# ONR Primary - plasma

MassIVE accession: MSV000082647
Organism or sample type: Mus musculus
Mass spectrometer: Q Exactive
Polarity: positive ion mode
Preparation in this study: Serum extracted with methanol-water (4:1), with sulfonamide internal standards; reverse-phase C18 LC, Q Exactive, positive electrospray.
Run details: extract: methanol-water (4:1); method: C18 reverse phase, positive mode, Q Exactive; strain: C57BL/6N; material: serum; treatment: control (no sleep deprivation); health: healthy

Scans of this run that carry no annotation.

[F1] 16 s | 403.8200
#ProductMz,rel_int
74.0967,5
80.9480,72
82.9450,46
90.9767,23
96.9218,6
98.9190,3
112.8956,3
134.0188,3
135.0028,11
140.0682,100
150.0137,7
150.9769,12
158.9640,4
159.0505,3
160.0345,18
162.0502,34
164.0289,5
164.9194,4
166.0839,4
169.9859,100
171.9815,3
176.0410,13
176.0652,7
177.0248,7
191.0401,5
191.0765,4
198.8623,4
200.0402,3
206.8941,6
208.8911,15
214.0070,4
216.9230,14
218.9199,10
219.0833,16
220.0665,3
226.0454,6

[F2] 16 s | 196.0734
#ProductMz,rel_int
80.9480,33
114.1277,2
136.0482,1
137.0686,7
138.0526,8
162.0637,2
179.0903,13
180.0743,5
196.0735,100

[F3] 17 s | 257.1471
#ProductMz,rel_int
74.0967,4
80.9480,19
82.9450,7
104.1070,7
140.0681,100
141.0717,2
199.9905,11
217.0684,3
257.1470,5

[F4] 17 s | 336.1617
#ProductMz,rel_int
70.0654,2
74.0967,5
80.9480,5
82.9451,3
135.0028,3
140.0682,100
150.0135,3
150.9767,3
159.0506,5
160.0346,13
162.0502,25
173.1396,2
177.0608,3
180.0994,8
219.0831,18
220.0682,2

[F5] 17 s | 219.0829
#ProductMz,rel_int
62.9822,16
82.9450,31
84.0809,4
85.0285,3
86.9930,9
87.9770,2
90.9767,8
129.1023,3
130.0865,2
144.1017,2
159.0506,86
160.0546,2
162.0501,5
177.0611,54
178.0086,2
202.0561,5
203.0401,2
219.0834,100

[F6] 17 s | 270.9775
#ProductMz,rel_int
62.9821,5
80.9480,24
82.9450,3
96.9218,11
110.0713,4
135.0029,78
140.0682,24
160.0345,3
212.9747,9
212.9988,2
214.0063,100
234.9813,3

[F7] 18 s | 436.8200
#ProductMz,rel_int
62.9823,3
80.9480,44
82.9450,35
104.1071,3
120.0029,3
134.0188,2
135.0028,100
150.0138,17
150.9768,2
154.9689,4
158.9967,2
162.0501,3
164.9201,9
164.9315,4
169.9858,29
177.0249,4
180.0986,2
191.0402,19
191.0771,20
194.0221,21
198.8614,7
199.9906,25
200.0405,20
200.8589,4
200.9751,11
203.0149,31
207.9719,2
212.9725,2
250.9191,7
257.9487,11
258.9342,2
259.9467,10
260.0275,2
280.9616,4
311.9169,2
349.9774,2

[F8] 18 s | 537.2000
#ProductMz,rel_int
80.9480,28
82.9451,4
84.0809,4
89.1182,3
104.1070,28
120.0031,4
135.0030,47
162.0508,4
164.0291,15
164.9201,18
164.9307,17
169.9859,34
176.0414,4
177.0245,17
185.9590,19
191.0403,100
191.0761,64
194.0224,26
199.9909,16
200.0405,5
200.9754,5
206.9404,5
214.0071,31
219.0834,8
221.0190,6
271.9647,5
280.0917,24
314.7765,4
349.7791,4
361.0038,15
391.0070,14
525.0107,5

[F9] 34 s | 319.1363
#ProductMz,rel_int
72.0811,5
86.0965,78
87.0998,7
88.0393,3
90.0551,3
115.0366,10
120.0809,2
157.1334,2
170.0449,3
183.1129,10
185.1648,6
187.0714,3
201.1233,16
202.1268,4
205.0820,11
206.0861,2
227.0891,100
228.0928,4
229.1183,12
230.1216,3
319.1362,64

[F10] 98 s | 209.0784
#ProductMz,rel_int
56.9652,3
58.0655,2
84.9598,100
102.9702,11
125.9861,21
136.0759,3
143.9971,24
145.0003,2
149.0598,12
150.0920,3
162.0549,34
163.0585,9
167.0132,4
186.9653,4
190.1238,6
209.0789,18

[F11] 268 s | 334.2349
#ProductMz,rel_int
69.0702,2
71.0860,1
81.0702,2
91.9093,2
95.0856,1
102.9699,1
107.0859,1
117.0702,2
147.1168,1
149.0959,1
172.9237,1
246.1913,1
246.8545,1
302.2119,2
334.2361,100

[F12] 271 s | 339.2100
#ProductMz,rel_int
56.0596,54
59.0494,63
81.0703,91
84.0814,84
115.9694,77
122.0621,62
130.8713,66
152.9787,68
306.2059,100
321.1683,92

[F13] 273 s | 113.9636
#ProductMz,rel_int
62.0242,9
68.0499,6
70.0292,3
71.0294,100
71.9522,6
72.9375,79
78.0372,6
80.0346,15
81.9960,14
83.0604,4
90.9478,31
91.0012,46
91.9995,9
94.0452,14
96.0809,4
98.0092,2
100.0065,2
100.0244,4
108.9584,3
113.9638,22

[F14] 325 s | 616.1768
#ProductMz,rel_int
498.1495,12
557.1636,48
558.1666,6
616.1768,100

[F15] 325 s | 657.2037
#ProductMz,rel_int
89.0597,2
498.1499,7
557.1633,34
558.1660,6
616.1767,100
617.1795,20

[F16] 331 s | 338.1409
#ProductMz,rel_int
70.9576,2
79.0540,2
81.0699,3
84.9595,4
97.0643,3
232.9269,3
249.0914,3
293.0799,3
295.0990,18
297.1137,79
298.1133,3
313.1066,4
315.1247,100
316.1267,4
331.9849,2
336.1219,4
338.1416,45

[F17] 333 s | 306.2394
#ProductMz,rel_int
55.0547,2
58.0122,2
69.0701,4
81.0698,3
84.0448,3
91.9148,5
93.0699,3
95.0856,6
121.0311,2
135.0693,3
164.1074,4
241.1108,5
274.1796,5
306.2405,100

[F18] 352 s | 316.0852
#ProductMz,rel_int
56.9653,8
57.0704,3
81.0701,3
88.0395,3
95.0854,3
221.0484,3
231.0695,29
233.0483,6
249.0809,9
257.0493,9
272.0948,3
275.0587,100
276.0615,5
293.0693,73
294.0728,4
298.0744,14
307.0858,3
316.0854,30

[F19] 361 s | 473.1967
#ProductMz,rel_int
136.9309,14
154.9418,20
172.9523,21
177.9570,2
190.9630,6
192.9579,4
195.9686,5
210.9680,22
218.9824,1
228.9787,16
233.9835,5
251.9958,2
312.6816,1
319.1944,27
337.2050,21
338.2077,2
360.2209,9
361.2259,1
399.1619,5
413.1768,2
417.1702,1
455.1863,41
455.2474,2
456.1919,4
473.1977,100

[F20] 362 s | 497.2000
#ProductMz,rel_int
56.9653,3
104.1070,6
136.9313,16
154.9416,28
172.9523,29
177.9582,3
184.0730,16
192.9584,6
210.9679,28
228.9783,23
233.9841,6
319.1930,2
337.2056,2
343.1944,71
344.1974,6
361.2056,6
384.2174,5
423.1623,5
437.1732,2
455.1880,8
456.1933,2
473.1964,22
474.2007,7
479.1864,100
480.1887,13
497.1966,26

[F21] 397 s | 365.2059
#ProductMz,rel_int
62.9821,14
77.9690,2
116.9923,2
172.0471,4
187.0339,1
225.0862,2
253.0811,7
323.1885,1
341.2003,1
347.1959,11
348.1985,1
365.2061,100

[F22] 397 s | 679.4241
#ProductMz,rel_int
56.9653,2
341.1789,100
342.1823,8
359.1894,65
360.1927,5
377.2000,5
382.2053,22
400.2160,7

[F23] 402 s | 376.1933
#ProductMz,rel_int
71.0858,2
72.9373,3
81.0702,4
91.0543,4
331.1343,8
333.1506,18
335.1656,100
336.1705,8
351.1599,2
353.1745,21
367.1941,2
374.1780,3
376.1936,35

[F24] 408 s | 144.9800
#ProductMz,rel_int
62.9295,20
103.9555,16
121.9661,100
122.0191,2
135.9818,2
144.9821,17

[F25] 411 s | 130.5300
#ProductMz,rel_int
77.9989,27
85.0067,2
86.0064,4
87.0041,100
88.0042,16
94.0119,7
96.0093,4
97.0095,5
99.0138,3
110.0200,21
111.0202,5
113.9637,40
115.9639,3

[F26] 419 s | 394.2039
#ProductMz,rel_int
57.0703,2
67.0546,2
72.9375,2
81.0701,3
95.0855,3
109.1008,3
121.1010,4
145.1004,2
253.2385,2
335.1848,4
351.1608,16
352.1842,2
353.1770,86
353.2693,3
354.1801,8
358.3211,2
369.1735,4
371.1883,100
372.1904,9
385.2036,3
394.2047,48

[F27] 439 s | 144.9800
#ProductMz,rel_int
62.9294,23
103.9555,18
121.9661,100
144.9821,16

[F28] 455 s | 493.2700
#ProductMz,rel_int
71.0859,4
81.0701,4
95.0856,9
189.7702,5
211.0937,7
255.2103,5
264.2004,5
337.1816,8
363.1984,32
375.1980,9
378.2068,6
381.2092,18
393.2072,32
404.2271,8
411.2191,100
429.2293,27
434.2332,7
434.8291,4
443.2482,4
452.2442,37

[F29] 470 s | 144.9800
#ProductMz,rel_int
62.9294,23
103.9556,21
121.9661,100
131.9616,2
144.9821,14

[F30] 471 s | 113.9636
#ProductMz,rel_int
59.0609,5
62.0242,5
68.0499,4
69.0450,4
69.0702,2
71.0294,48
72.0810,4
72.9375,11
78.0372,3
80.0346,6
81.9960,34
82.9944,6
83.0604,5
86.0714,2
89.0037,2
90.0009,3
90.9478,4
91.0012,100
91.9996,15
94.0451,8
98.0091,7
100.0061,3
103.0109,4
113.9637,3

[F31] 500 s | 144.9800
#ProductMz,rel_int
62.9295,23
103.9556,23
121.9662,100
131.9617,3
144.9822,15

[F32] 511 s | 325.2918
#ProductMz,rel_int
57.0704,5
71.0859,4
75.0264,58
83.0857,4
93.0367,100
107.0523,8
116.0527,37
116.9718,4
233.8997,9
238.8795,2
243.8853,4
261.8940,12
284.2942,45
284.9102,6
285.2980,4
325.2916,33

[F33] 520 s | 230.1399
#ProductMz,rel_int
84.8882,3
148.0874,25
149.0823,7
172.0874,4
188.1186,7
189.1140,12
211.1263,17
212.1284,4
230.1423,100

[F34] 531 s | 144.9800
#ProductMz,rel_int
62.9295,22
103.9556,23
121.9662,100
131.9618,3
144.9822,14

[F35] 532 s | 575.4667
#ProductMz,rel_int
55.0547,26
57.0703,34
67.0546,56
69.0702,60
71.0858,67
79.0545,24
81.0701,98
83.0857,57
91.0544,19
93.0699,60
95.0855,92
97.1013,71
99.0805,30
105.0701,41
107.0854,50
109.1012,53
119.0855,52
121.1013,50
123.1169,26
125.0962,54
131.0858,26
133.1012,25
135.1167,39
139.1120,22
145.1013,34
147.1170,24
159.1173,24
161.1328,29
175.1484,26
189.1123,19
277.2161,20
447.3478,19
461.3620,31
539.4460,20
557.4559,57
575.4608,100

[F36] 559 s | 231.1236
#ProductMz,rel_int
59.0495,6
61.0254,5
148.0871,51
149.0716,8
149.0825,23
150.0663,9
172.0871,9
174.1282,7
188.9824,7
189.0770,10
189.1133,29
190.0606,7
190.0968,29
231.1220,100

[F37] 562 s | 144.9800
#ProductMz,rel_int
62.9295,23
103.9556,20
121.9662,100
131.9617,2
144.9822,15

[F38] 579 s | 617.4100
#ProductMz,rel_int
59.0496,10
117.0919,8
125.0516,6
131.0004,6
157.0172,10
170.9948,28
174.9897,56
176.9015,9
185.0110,60
189.0056,100
191.0011,11
195.0681,10
197.0114,10
199.0263,56
203.0208,45
211.0260,11
212.0222,32
212.2130,6
213.0424,30
217.0369,13
225.0423,9
226.0383,15
227.0588,8
279.0909,9
319.1838,6
333.1360,7
337.1658,12
599.3616,7

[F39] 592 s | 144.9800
#ProductMz,rel_int
62.9295,21
103.9556,13
121.9662,100
135.9819,2
144.9823,22

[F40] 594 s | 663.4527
#ProductMz,rel_int
57.0702,13
59.0496,25
85.1009,5
95.8765,5
111.0442,5
115.0957,5
164.1839,6
327.0816,16
383.1421,36
439.2041,50
495.2655,100
522.2426,6
536.2215,9
551.3302,36
552.3370,8
607.3855,8
